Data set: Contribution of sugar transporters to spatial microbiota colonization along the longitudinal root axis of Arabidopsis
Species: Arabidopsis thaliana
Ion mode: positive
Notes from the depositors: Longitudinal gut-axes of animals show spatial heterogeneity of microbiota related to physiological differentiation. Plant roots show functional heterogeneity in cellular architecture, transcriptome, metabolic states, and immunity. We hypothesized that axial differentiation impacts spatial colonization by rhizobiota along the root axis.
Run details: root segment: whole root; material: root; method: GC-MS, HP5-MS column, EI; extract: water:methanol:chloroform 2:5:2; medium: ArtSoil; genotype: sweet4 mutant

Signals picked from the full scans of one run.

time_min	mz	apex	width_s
14.91	141.0	2.5e3	2
14.91	182.0	2.4e3	2
14.91	349.1	2.4e3	2
14.91	317.1	2.3e3	2
14.91	343.1	2.3e3	2
14.91	390.1	2.3e3	2
14.91	376.2	1.1e4	2
14.91	273.1	6.5e3	2
14.91	151.0	3.0e3	2
14.91	106.0	3.0e3	3
14.91	87.0	2.9e3	3
14.91	303.1	2.8e3	2
14.91	96.0	2.7e3	3
14.91	99.0	2.7e3	2
14.91	260.1	2.5e3	2
14.92	142.0	4.3e3	2
14.92	202.1	1.1e4	2
14.93	328.1	5.4e3	2
14.95	280.1	3.0e3	2
14.95	179.0	2.2e3	2
14.97	245.1	3.7e3	2
14.97	299.2	3.4e3	2
14.97	262.0	2.4e3	2
14.97	390.1	2.2e3	2
15.01	205.1	9.5e3	2
15.01	244.1	7.6e3	2
15.02	319.1	5.8e3	2
15.03	204.1	6.1e3	3
15.07	188.0	3.7e3	3
15.08	333.1	9.1e3	3
15.08	160.0	3.3e3	2
15.08	319.1	2.3e3	5
15.09	334.1	3.5e3	3
15.09	117.0	5.8e3	5
15.09	205.1	6.7e3	4
15.10	332.1	1.5e4	2
15.13	296.1	2.5e3	2
15.13	207.0	1.8e4	2
15.13	415.0	1.2e4	2
15.13	505.2	9.7e3	2
15.13	431.1	7.9e3	2
15.13	326.9	6.7e3	2
15.13	295.1	6.2e3	2
15.13	267.0	6.2e3	2
15.13	460.9	5.5e3	2
15.13	324.9	4.3e3	2
15.13	399.0	3.6e3	2
15.13	417.0	3.6e3	2
15.13	265.0	3.4e3	2
15.13	401.0	4.4e3	2
15.13	475.0	3.9e3	2
15.13	458.9	2.7e3	2
15.16	72.1	3.7e3	3
15.17	204.0	7.2e3	2
15.17	189.0	4.2e3	2
15.17	170.0	2.3e3	2
15.17	361.2	1.2e4	2
15.17	129.0	5.3e3	3
15.17	332.1	3.8e3	2
15.17	243.1	3.5e3	2
15.17	157.0	3.0e3	2
15.17	271.0	2.2e3	3
15.18	169.0	3.7e3	2
15.18	319.1	3.0e3	3
15.24	331.1	2.5e3	4
15.28	353.1	3.1e3	2
15.29	227.1	6.8e3	2
15.32	333.1	6.3e3	2
15.32	292.1	5.0e3	3
15.33	320.1	2.4e3	2
15.33	319.1	6.5e3	2
15.33	189.0	1.4e4	2
15.33	103.0	1.3e4	2
15.33	117.0	8.0e3	2
15.33	243.1	6.1e3	2
15.33	157.0	5.5e3	2
15.33	169.0	5.5e3	2
15.33	332.1	4.6e3	2
15.33	130.0	4.6e3	3
15.33	203.1	4.2e3	2
15.33	143.0	4.0e3	2
15.33	221.1	4.0e3	2
15.33	190.0	3.7e3	2
15.33	89.0	3.4e3	3
15.33	170.0	3.2e3	2
15.33	161.0	2.3e3	2
15.34	361.2	1.4e4	2
15.34	129.0	1.3e4	2
15.34	133.0	9.3e3	2
15.34	305.1	6.6e3	2
15.34	231.1	5.5e3	2
15.34	271.1	4.3e3	2
15.34	291.1	3.6e3	2
15.34	435.2	3.1e3	2
15.34	101.0	3.1e3	2
15.34	244.1	2.7e3	2
15.34	229.1	2.7e3	2
15.34	331.1	2.6e3	2
15.34	345.1	2.6e3	2
15.34	245.1	2.4e3	2
15.34	232.0	2.3e3	2
15.34	116.0	2.3e3	3
15.39	201.1	2.8e3	4
15.39	291.1	5.2e3	2
15.39	247.1	2.9e3	2
15.44	161.0	2.6e3	2
15.44	237.1	7.0e3	2
15.44	175.1	3.8e3	2
15.44	333.1	3.8e3	2
15.44	203.0	2.2e3	2
15.44	348.2	3.6e3	2
15.46	211.0	6.8e3	2
15.46	243.0	4.3e3	2
15.46	340.0	3.3e3	2
15.49	447.1	2.4e3	2
15.49	332.1	2.3e3	2
15.49	135.0	4.9e3	2
15.50	327.1	2.7e3	2
15.50	197.0	3.0e3	2
15.50	174.1	2.2e3	2
15.51	230.1	3.2e3	2
15.53	116.0	9.2e3	2
15.53	161.0	4.4e3	2
15.53	117.0	1.8e4	3
15.53	361.2	6.1e3	2
15.54	286.2	1.0e4	2
15.55	231.1	3.2e3	3
15.55	277.1	1.5e4	2
15.55	129.0	1.1e4	3
15.55	133.0	1.0e4	3
15.55	191.0	9.8e3	3
15.55	229.1	9.4e3	2
15.55	221.1	8.3e3	4
15.55	190.0	4.9e3	2
15.55	279.1	3.0e3	2
15.55	405.2	2.4e3	2
15.55	307.1	1.7e4	2
15.55	189.1	1.7e4	2
15.55	204.1	1.3e4	2
15.55	433.2	1.2e4	2
15.55	359.2	1.2e4	2
15.55	157.0	9.3e3	2
15.55	435.2	9.2e3	2
15.55	331.1	8.1e3	2
15.55	143.0	6.8e3	2
15.55	291.1	5.5e3	2
15.55	245.1	4.8e3	2
15.55	345.1	4.7e3	2
15.55	423.1	3.6e3	2
15.55	332.2	3.2e3	2
15.55	102.0	3.0e3	2
15.55	379.1	2.4e3	2
15.56	278.1	4.8e3	2
15.56	220.1	3.6e3	2
15.56	407.1	2.5e3	2
15.56	222.0	2.3e3	4
15.56	406.1	2.5e3	2
15.57	297.1	3.8e3	3
15.58	270.2	3.2e3	2
15.58	281.0	2.9e3	3
15.59	295.1	3.4e3	4
15.60	140.0	1.3e4	2
15.61	246.1	4.6e3	2
15.61	290.1	2.6e3	2
15.63	134.0	1.9e4	2
15.63	72.1	1.5e4	2
15.63	61.0	1.3e4	2
15.63	89.0	1.3e4	2
15.63	99.1	1.1e4	2
15.63	101.0	7.3e3	2
15.63	107.0	5.2e3	2
15.63	82.1	4.9e3	2
15.63	86.0	4.5e3	2
15.63	311.2	3.8e3	2
15.63	158.0	2.3e3	2
15.63	80.0	2.2e3	4
15.63	229.1	1.7e4	2
15.63	171.1	1.7e4	2
15.63	67.0	1.6e4	2
15.63	257.1	1.6e4	2
15.63	111.1	1.5e4	2
15.63	271.2	1.4e4	2
15.63	71.1	1.4e4	2
15.63	84.1	1.4e4	2
15.63	105.0	1.3e4	2
15.63	85.1	1.1e4	2
15.63	299.2	1.1e4	2
15.63	109.1	1.0e4	2
15.63	215.1	9.8e3	2
15.63	227.1	9.8e3	2
15.63	70.1	8.8e3	2
15.63	188.1	8.8e3	2
15.63	173.1	8.6e3	2
15.63	112.1	8.3e3	2
15.63	157.0	7.8e3	2
15.63	241.1	7.6e3	2
15.63	283.2	7.6e3	2
15.63	135.0	7.3e3	2
15.63	199.1	6.8e3	2
15.63	93.1	6.6e3	2
15.63	115.0	6.0e3	2
15.63	174.1	6.0e3	2
15.63	96.1	5.6e3	2
15.63	195.1	5.6e3	2
15.63	327.3	5.3e3	2
15.63	230.1	5.2e3	2
15.63	255.1	5.2e3	2
15.63	154.1	4.9e3	2
15.63	125.1	4.7e3	2
15.63	68.1	4.6e3	2
15.63	216.1	4.4e3	2
15.63	123.1	4.2e3	2
15.63	87.0	4.2e3	2
15.63	91.0	3.9e3	2
15.63	139.1	3.6e3	2
15.63	155.0	3.5e3	2
15.63	182.1	3.4e3	2
15.63	113.0	3.3e3	2
15.63	110.1	3.1e3	2
15.63	153.1	3.1e3	2
15.63	209.1	2.9e3	2
15.63	163.0	2.9e3	2
15.63	141.0	2.8e3	3
15.63	88.0	2.5e3	2
15.63	168.1	2.4e3	2
15.64	361.2	1.8e4	2
15.64	204.1	8.4e3	2
15.64	213.1	7.9e3	2
15.64	121.1	5.6e3	2
15.64	258.1	5.5e3	2
15.64	126.0	4.5e3	2
15.64	231.1	3.8e3	2
15.64	259.1	3.2e3	2
15.64	169.0	5.7e3	2
15.64	331.1	3.1e3	2
15.70	282.1	4.5e3	2
15.70	307.1	3.4e3	2
15.70	319.1	8.8e3	3
15.71	292.1	1.1e4	2
15.71	333.1	1.0e4	2
15.71	205.1	7.8e3	4
15.71	306.1	3.7e3	2
15.71	305.1	9.3e3	2
15.71	277.1	2.5e3	2
15.73	201.1	2.8e3	2
15.73	206.0	4.1e3	2
15.74	234.0	8.9e3	2
15.74	264.0	4.5e3	2
15.74	204.1	1.4e4	2
15.74	220.1	3.3e3	2
15.79	143.0	4.2e3	2
15.79	144.0	3.3e3	2
15.79	232.0	2.4e3	2
15.79	366.0	2.3e3	2
15.86	289.1	2.4e3	2
15.87	200.0	2.3e3	2
15.88	339.0	2.9e3	1
15.88	221.0	9.7e3	2
15.88	156.0	5.6e3	2
15.88	354.1	4.5e3	2
15.88	155.0	3.5e3	2
15.92	333.1	5.9e3	2
15.92	292.1	2.9e3	2
15.93	175.0	3.2e3	12
15.94	100.0	2.0e4	3
15.94	359.1	1.4e4	2
15.94	374.2	1.0e4	2
15.94	101.0	8.2e3	3
15.94	173.0	7.3e3	3
15.94	116.0	6.2e3	3
15.94	171.0	6.0e3	3
15.94	188.0	5.5e3	3
15.94	172.0	4.7e3	2
15.94	72.0	4.6e3	3
15.94	132.0	3.8e3	4
15.94	187.0	3.1e3	3
15.95	174.0	4.2e3	2
15.95	242.0	2.7e3	2
15.95	201.0	2.3e3	3
15.95	115.0	3.9e3	3
15.95	99.0	3.3e3	4
15.99	170.0	3.0e3	2
16.00	233.0	4.9e3	8
16.00	227.0	1.2e4	2
16.00	130.0	8.0e3	2
16.00	202.0	6.7e3	2
16.00	142.0	3.2e3	3
16.00	102.0	3.0e3	3
16.00	216.1	2.5e3	2
16.00	184.0	2.2e3	2
16.00	257.1	9.0e3	3
16.00	186.0	8.1e3	2
16.00	232.1	5.2e3	2
16.00	213.0	4.9e3	2
16.00	84.0	4.3e3	2
16.00	185.0	3.2e3	2
16.00	128.0	3.1e3	2
16.00	156.0	2.7e3	4
16.00	144.0	2.4e3	2
16.01	383.1	5.5e3	2
16.01	158.0	5.3e3	2
16.01	241.0	2.5e3	2
16.01	215.0	3.0e3	12
16.02	437.2	9.7e3	12
16.02	187.0	6.6e3	2
16.03	299.1	2.8e3	2
16.03	439.2	2.3e3	10
16.05	146.1	5.2e3	2
16.05	118.0	2.3e3	5
16.05	308.1	1.6e4	2
16.05	292.1	2.3e3	6
16.06	338.1	2.7e3	2
16.07	323.1	8.4e3	4
16.07	324.1	4.8e3	4
16.08	250.0	2.7e3	5
16.08	278.1	2.2e3	5
16.08	207.0	1.7e4	7
16.08	277.1	6.1e3	5
16.08	263.1	3.7e3	5
16.08	335.1	2.2e3	5
16.09	248.0	4.8e3	5
16.09	91.0	4.7e3	8
16.09	209.0	2.2e3	8
16.09	307.1	1.6e4	4
16.09	262.1	9.3e3	5
16.09	351.1	5.7e3	4
16.09	287.0	2.7e3	5
16.09	466.1	2.2e3	6
16.09	249.0	8.1e3	5
16.09	273.1	5.3e3	4
16.09	345.1	4.2e3	4
16.10	117.0	1.5e4	6
16.10	157.0	8.1e3	5
16.10	119.0	5.1e3	8
16.10	208.0	4.0e3	6
16.10	334.1	2.9e3	7
16.10	347.1	2.8e3	9
16.10	305.1	1.1e4	4
16.10	230.1	4.0e3	11
16.10	247.0	3.4e3	3
16.10	232.0	2.8e3	3
16.10	135.0	2.6e3	8
16.10	222.0	2.2e3	4
16.10	113.0	2.2e3	9
16.10	219.1	1.7e4	5
16.10	189.0	1.5e4	4
16.10	133.0	1.4e4	5
16.10	331.1	1.1e4	3
16.10	221.1	7.5e3	4
16.10	306.1	6.0e3	6
16.10	163.0	5.7e3	3
16.10	291.1	4.5e3	6
16.10	145.0	3.3e3	8
16.10	451.1	2.9e3	2
16.10	89.0	2.8e3	12
16.10	255.0	2.3e3	5
16.10	243.1	1.9e4	2
16.10	191.1	1.8e4	3
16.10	229.1	8.3e3	3
16.10	231.1	8.3e3	3
16.10	220.1	7.2e3	2
16.10	143.0	6.5e3	4
16.10	245.1	6.0e3	2
16.10	203.1	5.1e3	2
16.10	332.1	4.7e3	3
16.10	155.0	3.2e3	2
16.10	177.0	2.4e3	3
16.10	453.2	2.2e3	3
16.11	333.1	2.9e3	4
16.13	85.0	4.0e3	4
16.14	289.1	2.2e3	2
16.24	321.1	1.1e4	2
16.24	441.2	1.1e4	2
16.24	189.0	4.6e3	2
16.24	292.1	3.7e3	2
16.24	382.1	3.4e3	2
16.24	72.1	2.9e3	3
16.24	133.0	1.9e4	2
16.24	129.0	1.8e4	2
16.24	320.1	1.8e4	2
16.24	432.2	1.7e4	2
16.24	367.2	1.6e4	2
16.24	433.2	1.5e4	2
16.24	103.0	1.5e4	2
16.24	291.1	1.0e4	2
16.24	393.1	9.1e3	2
16.24	456.2	8.8e3	2
16.24	507.3	6.7e3	2
16.24	143.0	4.7e3	2
16.24	206.1	4.4e3	2
16.24	243.1	4.2e3	2
16.24	134.0	3.7e3	3
16.24	130.0	3.6e3	3
16.24	230.1	3.5e3	2
16.24	190.1	3.4e3	2
16.24	161.0	2.9e3	2
16.24	157.0	2.6e3	2
16.24	231.0	2.5e3	2
16.25	205.1	1.0e4	2
16.25	434.2	8.2e3	2
